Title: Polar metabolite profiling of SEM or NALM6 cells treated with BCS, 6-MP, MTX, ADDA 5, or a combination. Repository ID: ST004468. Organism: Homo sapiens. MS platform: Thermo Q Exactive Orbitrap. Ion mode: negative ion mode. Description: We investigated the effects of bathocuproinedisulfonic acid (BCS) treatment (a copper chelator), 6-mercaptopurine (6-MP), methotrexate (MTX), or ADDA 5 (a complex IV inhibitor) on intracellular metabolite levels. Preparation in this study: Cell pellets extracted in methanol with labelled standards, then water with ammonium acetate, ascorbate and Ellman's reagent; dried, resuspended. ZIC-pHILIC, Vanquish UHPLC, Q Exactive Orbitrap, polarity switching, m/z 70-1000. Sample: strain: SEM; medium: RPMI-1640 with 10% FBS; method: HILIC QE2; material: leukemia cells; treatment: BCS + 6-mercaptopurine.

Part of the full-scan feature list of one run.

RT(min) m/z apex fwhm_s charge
9.68 168.029 1.1e6 12 -
9.68 74.025 6.8e5 15 -
9.68 344.060 6.0e5 11 1
9.68 147.044 4.4e5 12 -
9.68 408.060 3.9e5 15 -
9.68 337.041 3.4e5 15 -
9.68 118.016 3.3e5 15 -
9.68 168.014 3.2e5 19 -
9.68 315.081 3.1e5 8 -
9.68 187.026 3.1e5 10 -
9.68 276.073 2.4e5 18 -
9.68 142.016 2.1e5 21 -
9.68 163.075 1.9e5 26 -
9.70 396.999 2.2e6 15 1
9.70 169.993 1.5e6 22 -
9.70 104.036 7.2e5 16 -
9.70 405.068 4.3e5 20 -
9.70 155.001 4.2e5 12 -
9.70 353.009 3.8e5 13 -
9.70 580.065 3.3e5 12 -
9.70 208.047 3.1e5 15 -
9.70 374.085 3.0e5 16 -
9.70 185.970 2.9e5 21 -
9.70 134.051 2.9e5 6 -
9.70 347.043 2.8e5 22 -
9.70 756.101 2.5e5 10 -
9.70 251.041 2.4e5 21 -
9.73 323.062 2.4e6 27 -
9.73 409.099 1.5e6 33 -
9.73 262.018 5.7e5 14 -
9.73 589.026 5.1e5 14 1
9.73 550.118 5.0e5 15 1
9.73 88.004 3.6e5 41 -
9.73 138.987 2.4e5 38 -
9.73 108.043 2.1e5 12 -
9.74 329.112 2.5e5 10 -
9.75 214.049 1.1e6 13 -
9.75 154.016 4.6e5 22 -
9.75 134.049 3.4e5 18 -
9.75 125.026 2.6e5 34 -
9.75 165.021 2.5e5 34 -
9.75 110.992 2.1e5 41 -
9.75 156.014 2.1e5 32 -
9.77 366.068 5.8e5 19 1
9.77 139.024 5.2e5 18 -
9.77 128.000 3.1e5 10 -
9.77 311.015 2.1e5 15 -
9.80 302.052 5.0e5 20 -
9.80 122.987 3.1e5 16 -
9.80 248.041 2.2e5 19 -
9.80 293.176 1.9e5 25 -
9.82 244.059 1.3e6 15 -
9.82 78.959 7.0e5 13 -
9.82 294.083 6.5e5 19 1
9.82 324.066 3.3e5 28 -
9.82 140.967 2.0e5 16 -
9.84 261.073 2.2e6 13 1
9.85 94.981 2.8e6 72 -
9.85 80.965 7.1e5 231 -
9.85 168.044 6.7e5 18 -
9.85 477.070 2.4e5 18 -
9.85 248.969 2.1e5 13 -
9.85 166.055 1.9e5 31 -
9.87 339.960 1.8e6 20 1
9.87 137.042 1.3e6 12 -
9.87 686.125 6.8e5 10 1
9.87 118.052 5.3e5 12 -
9.87 130.052 3.0e5 13 -
9.89 327.047 2.3e5 13 -
9.90 132.032 1.8e6 12 -
9.90 175.088 5.1e5 20 -
9.90 306.066 2.7e5 12 -
9.90 321.066 2.1e5 23 -
9.90 88.040 2.1e5 10 -
9.90 363.057 2.0e5 15 -
9.90 300.049 1.9e5 13 -
9.92 335.062 7.4e5 20 -
9.92 98.025 3.4e5 98 -
9.92 144.032 3.3e5 23 -
9.92 102.020 2.6e5 32 -
9.92 197.981 2.0e5 9 -
9.95 135.031 2.2e6 7 -
9.95 89.024 1.4e6 15 -
9.95 124.000 1.3e6 26 -
9.95 114.021 4.8e5 19 -
9.95 197.058 3.7e5 12 -
9.95 359.062 2.3e5 33 1
9.95 352.089 2.2e5 17 -
9.97 320.063 1.6e6 21 -
9.97 525.037 3.8e5 13 -
9.97 558.065 2.5e5 12 1
9.97 108.005 2.1e5 22 -
9.97 226.084 2.1e5 17 -
9.97 335.043 2.0e5 19 -
9.97 362.054 1.9e5 9 -
9.97 569.013 1.9e5 13 1
9.97 352.997 1.9e5 10 -
9.99 675.072 1.3e6 10 1
9.99 678.076 2.5e5 10 1
9.99 199.983 1.0e6 28 -
9.99 259.057 4.9e5 12 -
9.99 251.024 3.0e5 13 -
9.99 126.021 3.0e5 31 -
9.99 286.050 2.3e5 12 -
9.99 432.080 2.3e5 22 1
9.99 154.005 2.3e5 13 -
9.99 191.011 2.1e5 7 -
9.99 566.980 2.0e5 8 1
10.01 351.058 1.8e6 3 -
10.01 359.043 1.5e6 3 -
10.01 332.063 5.6e5 3 -
10.01 322.078 3.0e5 3 -
10.01 276.073 2.8e5 3 -
10.01 348.058 2.5e5 4 -
10.01 369.021 2.4e5 3 1
10.01 258.062 2.1e5 3 -
10.02 175.018 6.4e5 13 -
10.02 247.094 2.0e5 16 -
10.04 343.020 1.9e6 9 1
10.04 475.067 7.3e5 17 -
10.04 135.031 2.4e6 4 -
10.04 78.959 1.2e6 13 -
10.04 431.077 1.1e6 16 -
10.04 291.083 9.1e5 13 -
10.04 175.019 5.1e5 16 -
10.04 229.012 2.5e5 13 -
10.07 275.041 1.6e6 19 1
10.07 458.040 3.3e5 19 -
10.07 385.016 2.9e5 12 -
10.07 213.002 2.5e5 16 -
10.09 319.031 6.1e5 15 1
10.09 364.037 4.2e5 13 -
10.09 199.026 4.0e5 25 -
10.09 289.020 3.5e5 13 -
10.09 365.037 2.2e5 16 -
10.09 413.067 2.1e5 16 -
10.09 476.070 1.9e5 16 -
10.12 83.014 2.2e6 7 -
10.12 130.024 2.1e6 7 -
10.12 232.047 2.5e5 9 -
10.12 382.048 2.3e5 8 -
10.12 529.085 1.9e5 13 -
10.14 94.981 2.7e6 31 -
10.14 135.031 2.3e6 41 -
10.14 117.021 1.7e6 10 -
10.14 274.057 8.7e5 23 -
10.14 191.010 4.5e5 18 -
10.14 249.062 4.5e5 15 -
10.14 147.024 3.8e5 12 -
10.14 382.080 2.3e5 16 -
10.16 381.044 1.6e6 13 -
10.18 426.023 2.4e6 15 1
10.19 147.077 3.7e5 9 -
10.19 267.072 3.7e5 13 -
10.19 129.059 2.8e5 9 -
10.19 323.029 2.6e5 12 -
10.19 191.089 2.6e5 7 -
10.19 87.030 1.9e5 10 -
10.19 346.056 1.9e5 15 -
10.21 147.025 7.5e5 9 -
10.21 165.061 5.0e5 19 -
10.24 279.939 1.1e6 15 -
10.24 339.057 8.0e5 17 1
10.24 278.947 7.8e5 18 -
10.24 218.031 6.7e5 45 -
10.24 303.036 5.0e5 15 -
10.24 186.954 2.9e5 12 -
10.24 258.038 2.3e5 11 -
10.24 481.040 2.0e5 12 -
10.26 128.000 6.9e5 38 -
10.26 146.984 5.3e5 7 -
10.26 365.054 5.1e5 19 1
10.26 146.019 4.3e5 67 -
10.26 369.057 2.7e5 3 -
10.26 263.017 2.6e5 16 -
10.26 86.025 2.3e5 26 -
10.26 122.992 2.3e5 22 -
10.26 426.069 2.3e5 6 -
10.26 602.135 2.2e5 14 -
10.26 313.045 2.0e5 10 -
10.29 411.048 1.1e6 22 -
10.29 147.025 9.6e5 10 -
10.29 217.017 6.5e5 26 -
10.29 347.042 6.1e5 22 -
10.29 113.007 2.5e5 22 -
10.29 381.543 2.2e5 11 -
10.29 543.034 2.1e5 15 -
10.31 191.011 1.3e6 12 -
10.31 302.534 1.1e6 13 -
10.31 191.028 6.8e5 23 -
10.31 193.036 2.5e5 17 -
10.33 88.012 2.6e6 12 -
10.33 361.018 2.2e6 11 1
10.33 379.029 1.2e6 9 1
10.33 617.033 1.0e6 15 -
10.33 227.961 8.8e5 25 -
10.33 393.037 5.1e5 19 -
10.33 251.018 5.1e5 10 -
10.33 613.143 4.6e5 11 1
10.33 86.987 3.8e5 19 -
